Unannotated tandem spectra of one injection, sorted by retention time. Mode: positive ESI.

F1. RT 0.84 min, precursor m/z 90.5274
{"Mz": [79.018, 88.008, 88.025, 88.044],
 "i": [6557, 9999, 5981, 901]}

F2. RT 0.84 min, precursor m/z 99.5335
{"Mz": [79.019, 79.927, 80.989, 88.022, 97.027],
 "i": [3686, 1006, 2514, 9999, 4470]}

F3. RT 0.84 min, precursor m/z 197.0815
{"Mz": [133.060, 153.060, 155.128, 156.032, 157.112, 165.033, 166.958, 167.790, 167.986, 172.978, 175.060, 176.017, 179.077, 179.115, 179.978, 181.021, 183.911, 189.927, 197.079],
 "i": [2510, 1960, 549, 1412, 2431, 2863, 1490, 666, 1804, 2549, 2942, 2118, 1726, 2040, 1843, 1216, 1960, 1608, 9999]}

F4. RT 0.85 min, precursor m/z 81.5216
{"Mz": [79.020, 79.063, 79.109],
 "i": [9999, 2556, 1777]}

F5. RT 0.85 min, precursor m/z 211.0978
{"Mz": [82.027, 85.030, 101.055, 117.083, 119.016, 125.986, 131.084, 136.080, 137.055, 143.995, 145.953, 150.074, 151.077, 161.048, 169.056, 169.118, 171.064, 175.054, 179.034, 182.032, 190.056, 191.039, 193.051, 200.041, 201.006, 207.023, 209.045, 211.098],
 "i": [1445, 1476, 1597, 1326, 1656, 1265, 1385, 1326, 1326, 3464, 994, 2319, 1927, 1898, 1656, 1114, 1385, 1445, 1927, 3645, 1535, 3825, 2289, 1747, 1777, 1837, 3374, 9999]}

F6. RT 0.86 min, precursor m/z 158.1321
{"Mz": [97.032, 97.989, 98.003, 99.044, 111.085, 112.087, 113.089, 115.079, 115.966, 116.976, 117.959, 124.995, 126.034, 131.050, 136.017, 139.035, 140.004, 140.077, 140.999, 141.063, 141.094, 141.958, 143.079, 148.037, 155.031, 158.130],
 "i": [1843, 695, 785, 815, 967, 9999, 861, 755, 891, 1027, 2296, 1193, 1178, 1148, 1193, 951, 982, 665, 438, 861, 634, 649, 770, 967, 1057, 6840]}

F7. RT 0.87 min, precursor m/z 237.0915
{"Mz": [90.063, 94.071, 95.086, 99.004, 100.011, 101.061, 109.070, 115.006, 118.067, 125.035, 136.081, 146.058, 150.054, 168.009, 174.054, 175.116, 179.037, 182.126, 182.981, 190.924, 191.086, 192.074, 195.035, 202.119, 208.960, 212.993, 217.983, 220.061],
 "i": [5049, 4947, 7525, 5564, 5153, 6593, 6697, 5564, 9999, 4947, 6906, 7832, 9483, 5049, 9067, 5770, 5770, 6697, 6181, 4947, 4843, 6181, 6906, 5770, 6494, 5979, 6906, 9895]}

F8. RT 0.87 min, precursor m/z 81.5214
{"Mz": [79.018],
 "i": [9999]}

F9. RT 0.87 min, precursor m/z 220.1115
{"Mz": [84.966, 95.061, 139.073, 141.054, 143.003, 146.073, 147.063, 154.967, 156.074, 160.019, 162.905, 165.000, 173.006, 173.090, 176.120, 177.992, 179.034, 179.064, 180.061, 191.073, 192.961, 193.047, 194.010, 198.042, 202.065, 204.058, 208.026, 220.109],
 "i": [1092, 1681, 1316, 1681, 1456, 1400, 1316, 1625, 1821, 1821, 1177, 1289, 1008, 1597, 9999, 1316, 1372, 1848, 1316, 1597, 1597, 1737, 1597, 1064, 1372, 1289, 1372, 1484]}

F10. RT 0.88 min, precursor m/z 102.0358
{"Mz": [79.019, 80.029, 82.020, 82.033, 84.960, 88.004, 88.023, 88.095, 89.024, 91.025, 91.916, 92.025, 95.943, 97.029, 100.033],
 "i": [9999, 1675, 3474, 1478, 1108, 1897, 9159, 665, 1207, 1280, 419, 1822, 2044, 5322, 1576]}

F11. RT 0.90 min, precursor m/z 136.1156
{"Mz": [104.027, 105.038, 112.852, 114.876, 117.103, 118.971, 136.115],
 "i": [1886, 2054, 2121, 1683, 2558, 1413, 9999]}

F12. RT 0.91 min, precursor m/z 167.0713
{"Mz": [82.978, 84.962, 97.030, 105.024, 107.010, 107.090, 112.996, 114.018, 119.036, 120.089, 125.062, 125.990, 130.967, 134.947, 135.966, 136.922, 139.045, 143.990, 148.001, 150.013, 152.074, 157.015, 167.068],
 "i": [2946, 5629, 2737, 842, 3105, 2946, 1526, 2895, 2683, 2946, 2053, 3000, 3210, 3210, 895, 1526, 1947, 3156, 2895, 1632, 3369, 2737, 9999]}

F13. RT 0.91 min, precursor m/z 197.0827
{"Mz": [85.098, 97.101, 109.062, 121.038, 133.973, 134.943, 138.068, 139.077, 140.046, 140.063, 143.070, 146.058, 152.954, 153.006, 153.100, 154.071, 157.018, 158.057, 165.063, 176.027, 176.077, 177.006, 177.170, 178.096, 179.074, 179.104, 188.971, 197.080],
 "i": [2024, 2490, 1673, 1284, 1439, 1478, 2179, 2257, 2024, 1750, 2412, 2257, 2412, 1517, 1789, 1946, 2296, 2140, 2607, 2412, 1985, 2335, 2490, 2101, 1712, 2490, 1439, 9999]}

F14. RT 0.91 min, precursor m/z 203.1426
{"Mz": [96.080, 112.075, 129.060, 132.103, 134.947, 135.079, 138.089, 139.992, 143.997, 157.092, 157.144, 157.982, 160.952, 162.007, 162.973, 163.963, 168.996, 169.045, 171.106, 173.061, 176.080, 177.979, 178.989, 181.042, 181.951, 182.043, 186.104, 203.140],
 "i": [2213, 2290, 1985, 7211, 1870, 1680, 1450, 1794, 1680, 3015, 2367, 1374, 3091, 2099, 2824, 1755, 1908, 2175, 2099, 2367, 1755, 2213, 2480, 2099, 1717, 1870, 1412, 9999]}

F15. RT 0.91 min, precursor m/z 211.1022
{"Mz": [82.026, 85.025, 114.978, 123.045, 125.044, 125.986, 127.071, 143.995, 153.050, 167.010, 167.043, 167.077, 170.034, 170.991, 180.085, 186.979, 187.026, 187.118, 189.006, 191.940, 192.067, 192.981, 193.046, 193.096, 195.104, 200.041, 205.936, 209.056],
 "i": [2763, 2462, 2964, 9999, 3366, 3366, 2663, 2763, 2462, 2010, 2712, 3466, 3418, 2210, 2512, 2915, 1959, 3518, 2815, 2815, 2412, 2663, 3215, 4624, 2110, 2712, 2412, 3466]}

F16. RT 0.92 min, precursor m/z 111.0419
{"Mz": [79.019, 82.022, 83.049, 87.007, 88.024, 89.001, 90.873, 97.011, 97.029, 97.114, 98.890, 99.010, 100.037, 102.027, 111.045],
 "i": [5712, 3571, 5595, 7856, 9999, 7021, 2024, 8808, 8095, 1786, 1666, 6664, 5000, 7382, 6430]}

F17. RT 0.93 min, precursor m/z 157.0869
{"Mz": [82.040, 86.021, 87.033, 97.054, 107.006, 112.086, 120.949, 122.071, 123.138, 125.030, 130.057, 131.048, 133.051, 134.054, 137.034, 139.080, 142.913, 142.994, 147.044, 151.004, 155.046, 155.064, 157.085],
 "i": [466, 388, 497, 396, 466, 381, 466, 350, 388, 451, 614, 536, 544, 427, 101, 435, 272, 443, 1025, 295, 583, 466, 9999]}

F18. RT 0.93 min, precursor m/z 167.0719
{"Mz": [78.923, 79.018, 79.057, 84.959, 87.028, 95.039, 103.019, 106.038, 120.081, 125.989, 127.152, 133.033, 140.032, 143.998, 147.950, 148.033, 149.957, 156.049, 161.028, 167.072],
 "i": [773, 1712, 1684, 3894, 1905, 1546, 1546, 1188, 2541, 4392, 1629, 2044, 1629, 1243, 1243, 1575, 1243, 1546, 1022, 9999]}

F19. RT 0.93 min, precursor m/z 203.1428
{"Mz": [85.029, 94.073, 106.047, 108.031, 112.080, 113.924, 126.959, 128.963, 128.981, 132.100, 138.044, 141.018, 141.049, 151.046, 153.085, 156.106, 157.140, 161.000, 161.999, 162.996, 163.943, 167.073, 170.051, 176.977, 183.097, 186.079, 186.963, 203.140],
 "i": [3691, 4094, 3020, 3825, 3691, 2820, 3423, 3557, 3288, 9999, 3488, 2885, 3960, 3154, 3354, 3288, 4697, 3354, 4497, 3423, 3757, 3423, 5502, 3557, 3020, 3354, 2885, 5302]}

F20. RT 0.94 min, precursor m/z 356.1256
{"Mz": [97.062, 127.109, 136.078, 145.050, 157.083, 167.067, 178.074, 193.053, 195.068, 199.063, 204.098, 210.075, 213.080, 218.989, 224.077, 224.108, 225.080, 225.106, 239.061, 269.177, 272.959, 285.169, 302.695, 306.017, 317.093, 329.018, 335.035, 352.068],
 "i": [2269, 1975, 2479, 2395, 2815, 2059, 7900, 2142, 2353, 2353, 2605, 2059, 1975, 1975, 9999, 2016, 2311, 2226, 2016, 2016, 2101, 2101, 2563, 1975, 2773, 1975, 3486, 2395]}

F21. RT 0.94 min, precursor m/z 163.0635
{"Mz": [84.955, 89.026, 97.030, 99.079, 115.025, 117.055, 117.977, 119.019, 120.081, 122.055, 123.045, 125.961, 126.012, 127.042, 127.078, 128.994, 131.034, 132.025, 139.985, 142.017, 142.055, 143.048, 143.969, 145.007, 148.038, 151.036, 153.980, 161.101],
 "i": [3808, 3274, 3808, 6308, 2678, 9999, 2739, 3691, 5834, 3630, 3571, 2500, 4345, 4941, 3393, 2976, 3154, 4880, 3750, 3452, 3095, 3750, 3452, 4404, 3571, 2678, 2856, 3034]}

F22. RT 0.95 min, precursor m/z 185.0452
{"Mz": [85.069, 99.966, 100.967, 104.003, 117.987, 119.030, 125.061, 126.972, 127.073, 128.065, 138.032, 143.960, 144.003, 144.033, 144.981, 145.934, 145.952, 147.032, 154.054, 161.972, 162.012, 165.033, 166.034, 167.020, 168.113, 179.977, 183.046, 185.043],
 "i": [898, 778, 778, 868, 1692, 943, 868, 1556, 928, 883, 868, 1512, 823, 1048, 808, 823, 943, 853, 883, 2230, 823, 1153, 793, 793, 793, 958, 913, 9999]}

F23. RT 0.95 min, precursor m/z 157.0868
{"Mz": [88.024, 95.049, 96.058, 97.024, 105.032, 110.076, 111.071, 112.077, 115.077, 116.982, 118.984, 121.104, 129.019, 131.055, 133.983, 134.033, 137.984, 138.061, 139.078, 147.068, 157.083],
 "i": [1308, 887, 1308, 687, 931, 1308, 1086, 1175, 1108, 1485, 554, 1153, 732, 510, 1286, 1575, 599, 975, 1086, 1662, 9999]}

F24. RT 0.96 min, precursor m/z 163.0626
{"Mz": [81.069, 84.961, 89.026, 99.084, 110.982, 112.012, 117.021, 117.056, 118.059, 119.978, 123.045, 126.968, 127.044, 127.078, 128.024, 128.965, 132.039, 133.051, 139.035, 143.027, 143.956, 143.993, 145.050, 145.103, 146.059, 151.063, 152.964, 153.092],
 "i": [2673, 3169, 4653, 5888, 2624, 3366, 3020, 9999, 3169, 2425, 2624, 2376, 3415, 3069, 3415, 2425, 3266, 4060, 3613, 3415, 2326, 2773, 3117, 2228, 2573, 3515, 2871, 2871]}

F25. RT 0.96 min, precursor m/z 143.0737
{"Mz": [81.079, 84.959, 91.020, 97.066, 97.987, 106.071, 109.066, 113.059, 115.074, 116.967, 117.953, 117.977, 120.948, 122.021, 124.996, 125.058, 125.985, 128.984, 131.043, 133.030, 135.014, 135.072, 135.990, 143.074],
 "i": [842, 9999, 3169, 4604, 2030, 2030, 1238, 3217, 1089, 1980, 2573, 2920, 1633, 2971, 2129, 2425, 2573, 2475, 2228, 2722, 1337, 1881, 544, 2573]}

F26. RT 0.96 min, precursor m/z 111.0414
{"Mz": [88.024, 91.001, 97.030, 98.878, 98.961, 99.014, 99.028, 100.015, 100.029, 108.104, 108.848, 108.877, 109.041, 111.045],
 "i": [9999, 793, 2301, 1825, 4443, 4760, 2380, 4443, 4682, 714, 2778, 2539, 1904, 7616]}

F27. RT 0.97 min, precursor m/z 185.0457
{"Mz": [85.063, 99.974, 102.090, 114.963, 117.983, 123.047, 127.979, 138.023, 140.994, 143.076, 143.961, 144.000, 150.931, 152.072, 153.085, 156.206, 157.023, 161.977, 162.003, 162.971, 163.960, 164.060, 166.951, 167.074, 177.069, 179.021, 181.994, 185.042],
 "i": [818, 530, 610, 417, 441, 457, 714, 546, 626, 441, 882, 1003, 417, 433, 417, 425, 489, 826, 971, 538, 457, 409, 521, 441, 482, 409, 401, 9999]}

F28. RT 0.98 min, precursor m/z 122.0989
{"Mz": [79.014, 91.031, 97.991, 105.070, 105.094, 106.016, 106.074, 111.039, 122.098],
 "i": [543, 671, 424, 9999, 484, 701, 612, 563, 7670]}

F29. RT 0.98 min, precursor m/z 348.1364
{"Mz": [127.078, 158.084, 171.088, 174.050, 176.081, 177.085, 181.051, 185.043, 186.009, 189.089, 204.098, 207.015, 207.063, 212.050, 214.059, 214.081, 216.078, 226.012, 227.163, 243.140, 249.088, 259.083, 273.090, 282.096, 288.080, 303.109, 343.130, 348.134],
 "i": [852, 939, 1183, 904, 1896, 1183, 939, 3564, 1183, 1044, 1148, 887, 887, 1218, 2486, 1165, 939, 1061, 1095, 922, 1026, 1999, 1286, 1061, 1009, 3964, 974, 9999]}

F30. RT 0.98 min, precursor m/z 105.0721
{"Mz": [77.037, 79.020, 86.994, 88.020, 103.055, 105.072],
 "i": [722, 1056, 933, 1250, 915, 9999]}

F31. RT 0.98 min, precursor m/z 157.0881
{"Mz": [86.048, 95.091, 96.041, 98.062, 102.031, 111.052, 111.077, 112.084, 113.967, 115.081, 115.966, 116.033, 123.043, 123.061, 128.917, 133.031, 133.980, 134.024, 135.969, 137.029, 137.062, 139.080, 140.067, 145.033, 146.047, 154.035, 157.087],
 "i": [1595, 2057, 1454, 1383, 2481, 1737, 496, 1383, 390, 2021, 1099, 2234, 2057, 780, 1844, 958, 2269, 2375, 213, 1560, 3015, 1915, 1595, 2127, 1666, 1986, 9999]}

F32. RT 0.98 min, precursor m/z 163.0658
{"Mz": [84.050, 84.959, 89.022, 99.011, 99.084, 99.973, 100.887, 109.041, 113.963, 114.005, 117.054, 118.057, 119.980, 122.100, 126.079, 127.040, 127.076, 140.032, 142.062, 144.892, 145.051, 145.086, 145.953, 145.994, 146.940, 146.972, 151.045, 163.068],
 "i": [1092, 1672, 1843, 2423, 4812, 1433, 2115, 2457, 1706, 1604, 9999, 1980, 1262, 2082, 1946, 4504, 3925, 3755, 2286, 1330, 5219, 4846, 1775, 1399, 2014, 1467, 1980, 3003]}

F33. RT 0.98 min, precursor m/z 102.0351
{"Mz": [79.018, 82.020, 84.963, 88.023, 89.026, 92.101, 95.994, 97.028, 100.033, 102.035],
 "i": [9999, 2008, 1465, 5356, 3471, 1088, 1465, 5273, 2218, 2385]}

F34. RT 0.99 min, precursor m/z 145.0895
{"Mz": [84.961, 86.028, 91.048, 99.076, 104.012, 104.066, 109.064, 115.074, 117.058, 122.023, 125.984, 127.039, 127.078, 128.079, 128.146, 131.000, 133.031, 143.037, 145.088],
 "i": [2314, 1219, 702, 1446, 1116, 1157, 847, 847, 1219, 1053, 1053, 929, 9999, 806, 1074, 1178, 1384, 640, 2210]}

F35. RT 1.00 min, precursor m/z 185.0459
{"Mz": [97.970, 98.955, 101.023, 107.957, 112.970, 113.085, 120.026, 125.990, 126.966, 139.007, 139.082, 140.041, 140.999, 141.049, 141.953, 143.959, 149.098, 161.046, 161.968, 162.007, 162.051, 166.060, 167.000, 167.077, 169.095, 175.041, 176.977, 185.044],
 "i": [436, 494, 461, 518, 633, 527, 510, 477, 444, 444, 461, 436, 436, 535, 609, 461, 477, 609, 1350, 461, 518, 436, 518, 444, 461, 461, 469, 9999]}

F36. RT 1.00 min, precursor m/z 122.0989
{"Mz": [79.018, 81.988, 82.028, 82.042, 83.013, 88.024, 91.031, 91.060, 95.051, 102.968, 103.049, 104.005, 105.071, 106.075, 107.895, 110.035, 122.098],
 "i": [798, 557, 557, 620, 911, 696, 810, 898, 848, 633, 734, 481, 9999, 1431, 430, 924, 8896]}

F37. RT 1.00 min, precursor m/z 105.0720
{"Mz": [77.041, 88.013, 101.031, 103.057, 105.070],
 "i": [2383, 1021, 1701, 1064, 9999]}

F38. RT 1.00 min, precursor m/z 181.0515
{"Mz": [95.969, 97.964, 110.005, 122.097, 122.972, 123.091, 125.040, 137.094, 139.971, 141.960, 143.995, 145.009, 145.048, 146.020, 147.034, 152.003, 158.024, 159.968, 162.981, 163.961, 164.096, 175.031, 177.008, 181.050],
 "i": [1838, 1250, 2427, 1911, 1728, 625, 2390, 1617, 1765, 2059, 2059, 1434, 2353, 919, 2279, 1434, 1985, 2683, 2500, 1544, 1765, 368, 2096, 9999]}

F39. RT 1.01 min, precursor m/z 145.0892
{"Mz": [81.071, 84.959, 85.027, 97.030, 97.991, 99.046, 99.079, 104.007, 109.062, 110.008, 116.016, 117.051, 119.021, 119.976, 125.984, 126.993, 127.039, 127.075, 128.077, 129.035, 145.086],
 "i": [2834, 6493, 1907, 2319, 1649, 2629, 2370, 2629, 1907, 2990, 3144, 3042, 3608, 3247, 3298, 2527, 2062, 9999, 3247, 1546, 5156]}

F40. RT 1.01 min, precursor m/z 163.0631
{"Mz": [84.959, 89.022, 99.083, 100.083, 116.005, 116.849, 117.054, 122.939, 127.037, 127.078, 129.975, 130.036, 131.055, 140.034, 140.983, 142.055, 143.995, 144.043, 145.052, 145.085, 151.036, 152.048, 153.058, 153.983, 154.910],
 "i": [2832, 964, 2710, 2108, 2529, 3132, 9999, 2169, 4458, 2951, 3132, 3735, 3796, 3252, 2890, 3252, 5361, 4035, 5122, 5122, 4638, 3554, 1205, 1385, 2048]}

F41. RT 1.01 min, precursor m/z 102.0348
{"Mz": [79.019, 84.960, 87.015, 88.025, 88.095, 91.026, 94.023, 97.031, 100.013, 100.034],
 "i": [9836, 1424, 1559, 9999, 940, 2203, 1371, 4677, 484, 3145]}

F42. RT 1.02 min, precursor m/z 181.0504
{"Mz": [95.052, 95.971, 97.970, 106.071, 113.965, 118.997, 124.074, 124.989, 128.019, 137.097, 139.966, 141.967, 143.995, 145.012, 145.093, 150.025, 155.064, 155.111, 156.146, 158.919, 159.029, 159.969, 161.977, 164.096, 172.055, 181.047],
 "i": [4406, 2237, 909, 3635, 3496, 2656, 4895, 3845, 3845, 3076, 3147, 3776, 2866, 4196, 3916, 1468, 2656, 3916, 3706, 2168, 4196, 3986, 3147, 2798, 4196, 9999]}

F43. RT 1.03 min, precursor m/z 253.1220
{"Mz": [115.078, 121.033, 123.049, 124.076, 126.961, 138.030, 139.049, 140.052, 146.993, 147.111, 151.038, 161.038, 165.093, 181.064, 185.027, 193.086, 210.072, 210.970, 211.089, 217.005, 219.024, 230.115, 231.027, 231.930, 235.105, 237.098, 237.221, 243.040],
 "i": [4153, 4831, 4578, 3645, 4915, 4831, 9999, 4746, 4662, 4578, 5424, 4407, 4662, 4322, 3221, 4069, 5000, 3814, 3982, 4069, 4069, 4831, 5086, 4238, 3389, 4746, 3305, 4915]}

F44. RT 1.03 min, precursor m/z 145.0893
{"Mz": [85.025, 95.053, 98.066, 99.080, 104.011, 109.029, 109.064, 112.025, 117.036, 119.967, 122.022, 125.987, 127.073, 127.979, 128.085, 129.057],
 "i": [3623, 3757, 3960, 4294, 2617, 3020, 2751, 4294, 3154, 3825, 5703, 2551, 9999, 2416, 3288, 4697]}

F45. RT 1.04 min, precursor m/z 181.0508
{"Mz": [83.087, 96.089, 99.042, 113.965, 117.036, 117.060, 117.976, 122.056, 127.039, 128.953, 136.080, 141.957, 143.973, 144.011, 148.030, 149.007, 157.979, 159.975, 160.070, 163.083, 164.095, 164.109, 165.048, 169.042, 170.061, 171.067, 178.010, 181.048],
 "i": [745, 573, 573, 716, 1003, 630, 487, 802, 917, 544, 444, 1361, 602, 759, 859, 859, 501, 702, 415, 644, 917, 917, 616, 1031, 989, 931, 430, 9999]}

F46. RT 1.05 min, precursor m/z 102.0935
{"Mz": [79.018, 80.023, 82.971, 84.961, 88.024, 91.029, 91.960, 97.028, 99.935, 100.031, 102.092],
 "i": [3086, 825, 300, 579, 3354, 675, 182, 1811, 214, 686, 9999]}

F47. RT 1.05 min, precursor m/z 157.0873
{"Mz": [96.043, 99.050, 109.064, 112.046, 112.096, 113.061, 115.964, 116.020, 116.975, 126.961, 128.035, 128.985, 136.022, 137.038, 140.039, 141.055, 145.052, 157.084],
 "i": [203, 1077, 996, 996, 651, 508, 1301, 264, 1341, 447, 894, 406, 1382, 975, 1463, 1870, 1178, 9999]}

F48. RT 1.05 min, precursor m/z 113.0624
{"Mz": [85.064, 86.060, 88.026, 90.020, 95.050, 113.059],
 "i": [3011, 4089, 3975, 3750, 5451, 9999]}

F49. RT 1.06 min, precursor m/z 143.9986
{"Mz": [84.961, 98.971, 99.084, 102.092, 112.025, 115.070, 122.021, 125.024, 125.062, 125.986, 126.061, 127.046, 127.081, 133.136],
 "i": [4545, 2406, 2780, 3635, 3530, 3049, 2619, 2834, 2459, 9999, 2727, 2995, 2834, 428]}

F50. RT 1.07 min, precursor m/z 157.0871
{"Mz": [94.089, 95.969, 106.991, 112.989, 113.061, 115.964, 120.028, 135.026, 136.122, 138.026, 139.968, 141.956, 146.046, 147.029, 157.085],
 "i": [839, 88, 619, 633, 869, 1045, 884, 781, 206, 751, 928, 398, 869, 721, 9999]}

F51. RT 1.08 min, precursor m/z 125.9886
{"Mz": [81.034, 81.071, 84.079, 84.960, 88.026, 95.012, 97.065, 99.084, 109.066, 113.025, 117.038, 121.016],
 "i": [3188, 4480, 4395, 6117, 6032, 2843, 5000, 7498, 3619, 5085, 9999, 4135]}

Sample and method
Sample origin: Homo sapiens
MS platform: maXis
Material: phone surface swab
Time: 4 months after first collection (Time2)
Method: maXis Impact, ESI positive
Extract: ethanol-water (1:1)
Project: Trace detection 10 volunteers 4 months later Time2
